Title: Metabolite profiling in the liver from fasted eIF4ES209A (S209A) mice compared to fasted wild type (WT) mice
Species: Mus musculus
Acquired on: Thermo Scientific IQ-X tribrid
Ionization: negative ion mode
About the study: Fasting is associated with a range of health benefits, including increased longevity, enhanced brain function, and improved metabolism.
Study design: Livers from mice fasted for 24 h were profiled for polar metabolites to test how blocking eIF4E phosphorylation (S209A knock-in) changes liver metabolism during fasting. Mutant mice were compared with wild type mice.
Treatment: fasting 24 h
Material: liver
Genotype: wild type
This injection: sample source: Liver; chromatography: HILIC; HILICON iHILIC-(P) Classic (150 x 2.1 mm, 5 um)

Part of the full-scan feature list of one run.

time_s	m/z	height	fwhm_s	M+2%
374	214.997	1.4e4	6	-
375	189.003	6.1e4	9	-
375	124.015	5.2e4	9	-
375	357.032	5.1e4	6	-
375	165.006	4.9e4	9	-
375	167.013	4.7e4	9	-
375	144.067	4.0e4	12	-
375	333.069	3.4e4	9	-
375	158.535	3.0e4	9	-
375	167.028	2.7e4	9	-
375	582.191	2.3e4	9	-
375	337.108	2.0e4	9	-
375	167.010	1.8e4	9	-
375	260.096	1.5e4	8	-
375	378.109	1.5e4	9	-
377	455.098	1.2e5	11	-
377	168.018	9.0e4	9	-
377	182.032	5.8e4	9	-
377	183.016	5.3e4	9	-
377	227.045	4.3e4	9	-
377	114.548	3.6e4	9	-
377	327.087	2.5e4	14	-
377	623.126	2.0e4	6	-
377	139.026	2.0e4	9	-
377	381.152	1.7e4	9	-
379	166.013	1.5e5	11	-
379	359.048	1.2e5	9	-
379	342.120	3.9e4	9	-
379	377.059	2.8e4	8	-
379	256.060	2.1e4	11	-
379	952.179	1.4e4	8	-
379	181.087	1.3e4	9	-
380	159.066	7.6e4	9	-
380	83.050	6.6e4	9	-
380	185.013	5.3e4	8	-
380	101.061	5.2e4	9	-
380	469.219	4.9e4	8	-
380	177.077	1.4e4	9	-
382	163.040	2.5e4	9	-
382	170.997	2.5e4	14	-
